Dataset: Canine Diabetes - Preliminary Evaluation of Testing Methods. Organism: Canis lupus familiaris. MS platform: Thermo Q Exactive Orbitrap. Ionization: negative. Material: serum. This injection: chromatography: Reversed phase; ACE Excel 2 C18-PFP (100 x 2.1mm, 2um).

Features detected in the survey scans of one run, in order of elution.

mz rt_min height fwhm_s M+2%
349.0687 7.98 4.6e4 4 -
199.0587 7.99 3.9e5 3 -
162.8392 7.99 3.4e5 25 33
377.1463 7.99 1.6e5 3 -
261.0290 7.99 1.1e5 3 -
153.0557 7.99 1.1e5 3 -
189.0300 7.99 9.1e4 3 -
92.0250 7.99 8.9e4 30 -
227.9972 7.99 7.9e4 4 -
319.0757 7.99 6.5e4 3 -
197.9632 7.99 5.6e4 33 -
178.0180 7.99 5.1e4 3 -
267.0461 7.99 3.9e4 3 -
143.0713 7.99 3.3e4 6 -
218.9968 8.01 3.7e5 4 -
187.0070 8.01 2.5e5 4 -
224.0023 8.01 1.5e5 4 -
227.1289 8.01 8.2e4 3 -
401.1814 8.01 5.7e4 4 -
297.0050 8.02 1.7e5 4 -
273.0914 8.02 9.1e4 4 -
215.0922 8.02 4.6e4 4 -
226.0873 8.04 2.4e5 4 -
181.0506 8.04 4.6e4 4 -
215.0326 8.04 4.5e4 49 -
202.0543 8.05 3.7e5 3 -
240.0853 8.05 2.2e5 3 -
130.0873 8.05 7.7e4 3 -
302.0557 8.05 5.2e4 3 -
233.0062 8.05 3.8e4 3 -
258.0075 8.07 7.8e4 3 -
304.0859 8.07 6.5e4 3 -
170.9444 8.07 6.3e4 34 -
258.9915 8.07 4.3e4 4 -
192.9632 8.07 3.6e4 4 -
225.0800 8.08 6.1e4 4 -
94.9247 8.08 4.0e4 36 -
226.0697 8.10 2.2e5 4 -
167.0385 8.10 1.9e5 4 -
164.1023 8.10 1.4e5 4 -
230.9967 8.10 1.3e5 4 -
203.0826 8.10 8.8e4 4 -
119.9470 8.10 8.1e4 34 -
239.0568 8.10 4.6e4 5 -
154.9283 8.10 3.3e4 86 -
251.0592 8.11 2.9e5 4 -
345.0402 8.11 2.5e5 4 -
351.0571 8.11 2.0e5 4 -
261.0879 8.11 1.5e5 4 -
171.0664 8.11 1.4e5 4 -
127.0765 8.11 1.1e5 4 -
253.0564 8.11 9.5e4 4 -
361.0131 8.11 8.3e4 4 -
291.0180 8.11 8.1e4 4 -
240.9847 8.11 8.0e4 4 -
259.0719 8.11 7.3e4 4 -
413.0277 8.11 7.0e4 4 -
203.0925 8.11 6.7e4 4 -
154.9742 8.11 5.6e4 215 -
263.0051 8.11 3.4e4 4 -
153.0194 8.13 1.9e5 4 -
135.0451 8.14 2.2e5 4 -
92.9276 8.14 6.2e4 35 -
183.0122 8.14 5.5e4 3 -
255.0871 8.14 3.0e4 5 -
201.1133 8.16 1.8e5 3 -
226.9276 8.16 4.1e4 35 -
230.1031 8.16 3.6e4 4 -
316.9473 8.16 3.3e4 31 -
328.0836 8.17 8.6e4 4 -
233.0064 8.17 3.9e4 4 -
378.9181 8.17 3.3e4 8 -
185.0278 8.18 2.6e5 4 4
277.0020 8.18 1.2e5 4 -
196.0614 8.18 8.2e4 3 -
187.0976 8.18 5.0e4 8 -
165.0387 8.18 4.0e4 4 -
370.0778 8.18 3.0e4 5 -
163.0071 8.20 1.6e5 4 -
79.9547 8.20 1.2e5 6 -
331.9907 8.20 5.9e4 3 -
296.9798 8.21 1.2e5 7 -
260.0596 8.21 1.1e5 3 -
258.9917 8.21 1.1e5 3 -
350.1278 8.21 4.0e4 2 -
302.0555 8.23 2.6e5 3 -
407.0892 8.23 2.1e5 2 -
208.0750 8.23 1.6e5 3 -
230.0561 8.23 1.6e5 4 -
210.9941 8.23 9.4e4 7 -
337.9487 8.23 3.6e4 5 -
466.0246 8.24 2.9e5 4 12
425.0120 8.24 2.3e5 3 -
232.1167 8.24 1.9e5 3 -
291.9588 8.24 1.7e5 3 -
158.8467 8.24 1.6e5 3 -
470.0699 8.24 1.5e5 3 -
132.0448 8.24 1.5e5 5 -
170.8333 8.24 1.4e5 5 -
230.0253 8.24 1.3e5 4 -
170.8711 8.24 1.3e5 6 -
172.8303 8.24 1.1e5 5 -
168.8361 8.24 9.7e4 4 -
323.9794 8.24 9.5e4 5 -
357.9329 8.24 9.0e4 5 -
145.0870 8.24 8.8e4 15 -
172.8678 8.24 7.7e4 7 -
489.1007 8.24 7.6e4 3 -
80.9643 8.24 5.8e4 5 -
444.0433 8.24 5.8e4 3 -
514.9811 8.24 5.2e4 3 -
163.8392 8.24 5.0e4 3 -
508.9645 8.24 4.7e4 4 -
174.8286 8.24 4.4e4 5 -
331.9613 8.24 4.3e4 5 -
124.9551 8.24 3.9e4 5 -
340.9951 8.24 3.6e4 4 -
212.3250 8.24 3.6e4 5 -
187.8608 8.24 3.5e4 2 -
193.0500 8.24 3.2e4 6 -
151.0763 8.24 3.1e4 3 -
306.1015 8.25 4.0e5 3 -
269.9609 8.25 3.7e5 6 39
347.9769 8.25 2.8e5 6 -
299.0205 8.25 2.0e5 4 -
158.0823 8.25 1.7e5 5 -
409.9475 8.25 1.1e5 6 -
126.8811 8.25 8.0e4 6 -
331.9313 8.25 5.9e4 5 -
360.9909 8.25 5.4e4 4 -
229.1079 8.25 5.2e4 4 -
288.9913 8.25 5.1e4 6 -
128.8781 8.25 4.1e4 10 -
477.9348 8.25 3.5e4 5 -
296.0228 8.25 3.2e4 3 -
260.0539 8.27 3.2e5 3 -
367.0077 8.27 6.0e4 5 -
230.9970 8.28 1.6e5 4 -
74.0241 8.28 5.9e4 5 -
349.1499 8.28 3.1e4 6 -
250.0721 8.30 2.9e5 4 -
371.1346 8.30 7.0e4 4 -
203.0827 8.30 4.0e4 4 -
263.0230 8.31 2.9e5 3 -
332.1252 8.31 1.3e5 4 -
171.0665 8.31 6.8e4 8 -
199.0975 8.31 3.8e4 4 -
225.0767 8.31 3.5e4 3 -
242.0129 8.32 2.3e5 4 -
247.1187 8.32 1.4e5 4 -
190.0512 8.32 5.7e4 4 -
254.0128 8.32 5.3e4 4 -
151.0402 8.32 4.1e4 4 -
234.9115 8.32 3.2e4 104 -
327.0656 8.34 9.6e4 3 -
202.1085 8.34 8.0e4 3 -
325.0899 8.34 4.6e4 4 -
189.0770 8.34 4.2e4 4 -
203.0020 8.36 1.2e5 4 -
213.9639 8.36 9.0e4 5 -
309.1012 8.36 5.7e4 4 -
157.0507 8.36 4.0e4 4 -
308.1173 8.37 2.3e5 4 -
225.1132 8.37 8.0e4 4 -
94.9248 8.37 4.0e4 15 -
129.9758 8.38 8.3e4 14 -
119.9471 8.38 8.1e4 15 -
530.2794 8.38 5.6e4 3 -
403.1972 8.38 4.6e4 3 -
159.0666 8.38 4.3e4 7 -
215.1287 8.38 4.2e4 3 -
137.0244 8.38 3.2e4 6 -
92.9277 8.40 5.6e4 15 -
292.1224 8.40 5.5e4 3 -
232.9145 8.41 8.5e4 51 -
203.0828 8.41 7.9e4 4 -
153.0193 8.41 4.8e4 9 -
185.0819 8.41 4.7e4 5 -
269.0124 8.41 4.3e4 4 -
176.0717 8.41 4.3e4 3 -
215.0924 8.41 3.8e4 6 -
202.1085 8.43 1.5e5 4 -
187.0071 8.43 1.5e5 4 -
312.0184 8.43 9.1e4 4 -
207.0775 8.43 8.7e4 3 -
217.1080 8.43 8.4e4 4 -
164.0719 8.43 7.2e4 3 -
75.0264 8.44 2.6e5 4 -
302.1146 8.44 1.9e5 4 -
163.0071 8.44 5.2e4 4 -
365.1373 8.44 3.6e4 4 -
334.0278 8.46 2.8e5 3 -
262.0285 8.46 2.2e5 3 -
340.0448 8.46 1.6e5 3 -
84.0449 8.46 1.5e5 3 -
220.0649 8.46 1.0e5 3 -
240.0467 8.46 8.0e4 3 -
239.9974 8.46 6.0e4 4 -
202.0547 8.46 4.6e4 3 -
268.0650 8.49 2.3e5 4 -
186.1137 8.49 7.5e4 3 -
172.0980 8.50 9.3e4 3 -
481.2650 8.50 3.4e4 5 -
322.0518 8.51 4.0e5 3 -
290.0411 8.51 3.9e5 3 27
257.9341 8.51 1.7e5 3 -
384.0227 8.51 1.6e5 3 -
362.0407 8.51 1.5e5 3 -
71.0131 8.51 1.5e5 2 -
170.8334 8.51 8.4e4 5 -
158.8468 8.51 8.0e4 5 -
344.0595 8.51 7.5e4 3 -
312.0235 8.51 7.4e4 3 -
241.9614 8.51 6.2e4 3 -
390.0391 8.51 6.2e4 4 -
168.8362 8.51 5.8e4 5 -
332.0081 8.51 5.6e4 4 -
211.0243 8.51 5.4e4 3 -
172.8304 8.51 5.3e4 5 -
306.0069 8.51 5.2e4 3 -
166.8332 8.51 5.0e4 4 -
452.0095 8.51 4.3e4 3 -
352.0415 8.51 4.2e4 3 -
161.8424 8.51 3.5e4 3 -
373.9930 8.51 3.3e4 3 -
132.0302 8.51 3.3e4 4 -
399.9954 8.51 3.1e4 3 -
157.0870 8.53 2.3e5 3 -
361.2234 8.53 1.1e5 6 -
203.0019 8.53 9.0e4 5 -
184.0980 8.53 8.8e4 3 -
179.0386 8.53 7.8e4 4 -
243.0330 8.53 7.0e4 4 -
107.0501 8.55 4.1e5 3 -
195.0638 8.55 3.4e5 4 -
219.0274 8.55 1.5e5 3 -
100.0038 8.55 1.1e5 143 -
257.0344 8.55 9.4e4 4 -
351.0655 8.55 6.1e4 3 -
263.0513 8.55 5.8e4 3 -
236.0563 8.55 5.8e4 7 -
318.1015 8.55 4.8e4 3 -
365.1374 8.55 3.7e4 3 -
175.0975 8.57 1.3e5 9 -
98.0245 8.57 7.5e4 41 -
193.0352 8.58 2.4e5 3 -
344.8934 8.58 1.7e5 5 -
232.0284 8.60 3.2e5 4 -
166.0511 8.60 1.3e5 3 -
375.1116 8.60 1.2e5 3 -
317.0755 8.60 1.1e5 3 -
190.0510 8.60 1.1e5 3 -
92.9276 8.60 6.2e4 87 -
283.1186 8.60 6.0e4 5 -
317.1240 8.60 5.1e4 3 -
181.0143 8.60 4.6e4 3 -
215.0327 8.60 4.2e4 61 -
337.0387 8.61 4.6e4 4 -
136.0405 8.63 6.4e4 3 -
347.1349 8.63 5.5e4 3 -
204.0279 8.63 5.4e4 3 -
444.0875 8.63 4.7e4 5 -
277.1553 8.63 4.5e4 3 -
181.0543 8.63 3.1e4 4 -
254.9946 8.65 8.0e4 4 -
344.0808 8.65 5.6e4 3 -
401.1814 8.65 3.8e4 3 -
229.1082 8.65 3.6e4 5 -
107.0496 8.65 3.5e4 5 -
346.0964 8.68 1.0e5 4 -
320.1173 8.68 3.2e4 8 -
217.0176 8.70 2.0e5 4 -
194.0821 8.70 1.0e5 3 -
199.0975 8.70 6.7e4 4 -
294.0054 8.70 6.6e4 5 -
193.0352 8.71 3.7e5 4 -
145.0870 8.71 5.8e4 8 -
429.2106 8.71 3.6e4 4 -
233.0429 8.73 3.0e5 4 -
87.0084 8.73 2.9e5 175 -
157.0870 8.73 2.7e5 3 -
428.0919 8.73 2.1e5 3 -
89.0241 8.73 1.8e5 159 -
217.1080 8.73 1.7e5 3 -
190.0511 8.73 1.0e5 3 -
295.0134 8.73 7.5e4 3 -
223.0141 8.73 7.5e4 3 -
172.0405 8.73 7.0e4 3 -
261.1340 8.73 6.1e4 3 -
192.0304 8.73 4.9e4 3 -
185.0819 8.73 4.7e4 4 -
239.0912 8.73 4.5e4 3 -
248.0961 8.73 3.3e4 3 -
257.1036 8.73 3.3e4 3 -
146.0249 8.73 3.1e4 3 -
180.9732 8.74 4.0e5 142 -
387.2023 8.74 7.7e4 4 -
147.0452 8.74 7.7e4 3 -
209.0458 8.74 4.1e4 3 -
183.0664 8.74 3.8e4 5 -
96.9592 8.76 2.5e5 4 -
330.9805 8.76 2.3e5 4 -
258.9811 8.76 2.1e5 4 31
336.9974 8.76 1.4e5 4 -
79.9565 8.76 1.3e5 4 -
286.0003 8.76 1.2e5 4 -
127.0765 8.76 7.1e4 5 -
425.0345 8.76 6.6e4 3 -
228.9938 8.76 6.2e4 26 -
398.9676 8.76 5.3e4 4 -
239.0538 8.76 5.0e4 7 -
346.9527 8.76 3.9e4 3 -
186.1134 8.76 3.9e4 4 -
330.1015 8.76 3.3e4 4 -
320.9515 8.76 3.3e4 3 -
274.0697 8.77 2.7e5 3 -
530.2793 8.77 1.6e5 3 -
185.0720 8.77 1.3e5 4 -
347.1349 8.77 4.7e4 5 -
279.0444 8.79 2.5e5 4 -
166.9243 8.80 1.7e5 141 -
481.2655 8.80 4.9e4 6 -
291.0906 8.80 4.8e4 4 -
251.0593 8.80 4.1e4 5 -
257.9903 8.80 4.1e4 4 -
151.0397 8.80 4.0e4 5 -
154.8986 8.81 4.3e4 87 -
256.9761 8.83 1.2e5 5 -
217.0177 8.84 1.1e5 4 -
192.0666 8.84 3.2e4 4 -
200.1292 8.86 1.9e5 4 -
207.0121 8.86 1.7e5 5 -
181.0506 8.86 3.5e4 3 -
322.1326 8.86 3.3e4 7 -
261.0072 8.86 3.2e4 4 -
299.0648 8.87 3.1e5 4 -
374.1277 8.87 2.9e5 4 -
135.0452 8.87 2.2e5 4 -
159.1026 8.87 1.4e5 3 -
195.0661 8.87 1.1e5 4 -
201.1133 8.87 7.5e4 4 -
170.9443 8.87 7.4e4 51 -
361.0355 8.87 6.6e4 4 -
203.0019 8.87 5.7e4 5 -
259.1185 8.87 4.3e4 4 -
201.0769 8.87 3.4e4 4 -
261.1342 8.89 3.1e5 3 -
280.9930 8.89 2.3e5 3 -
282.9909 8.89 2.1e5 3 -
175.0974 8.89 1.3e5 4 -
189.1132 8.89 6.2e4 3 -
188.0353 8.89 5.5e4 5 -
138.0560 8.89 4.5e4 3 -
236.0927 8.90 2.4e5 3 -
162.0195 8.90 4.3e4 3 -
337.0387 8.92 3.7e5 4 -
289.1655 8.92 6.4e4 3 -
317.1608 8.92 4.0e4 6 -
372.9013 8.92 3.8e4 87 -
405.0262 8.92 3.6e4 4 -
163.0401 8.93 2.3e5 4 -
227.0538 8.93 9.2e4 3 -
332.1173 8.93 9.1e4 4 -
362.2266 8.93 4.2e4 4 -
183.0640 8.93 4.2e4 4 -
514.2843 8.93 3.4e4 4 -
238.0179 8.95 1.3e5 4 -
122.0363 8.95 3.5e4 10 -
245.1394 8.96 5.1e4 4 -
238.9316 8.96 4.0e4 87 -
104.9537 8.98 1.8e5 89 -
171.1028 8.98 1.3e5 3 -
185.0818 8.98 7.3e4 9 -
189.1133 8.98 5.5e4 3 -
151.0401 8.98 4.5e4 8 -
259.1186 8.98 3.5e4 4 -
304.9140 8.99 1.3e5 139 -
119.9470 8.99 1.1e5 46 -
231.1237 8.99 8.4e4 4 -
530.2795 8.99 3.4e4 4 -
229.1081 8.99 3.3e4 4 -
229.0175 9.01 1.8e5 5 -
310.9309 9.01 1.2e5 87 -
92.0250 9.02 8.7e4 23 -
429.2108 9.02 4.5e4 7 -
264.1241 9.04 1.6e5 4 -
203.1290 9.04 5.9e4 3 -
234.0302 9.06 1.3e5 3 -
306.0295 9.06 1.3e5 3 -
312.0464 9.06 8.1e4 3 -
261.0495 9.06 4.5e4 3 -
236.0273 9.06 4.1e4 3 -
374.0170 9.06 3.7e4 4 -
199.0975 9.08 1.1e5 4 -
224.0928 9.08 9.7e4 4 -
210.0771 9.08 9.3e4 4 -
197.9632 9.08 7.9e4 46 -
146.9661 9.08 6.6e4 46 -
345.1553 9.08 5.0e4 4 -
121.9442 9.08 3.5e4 46 -
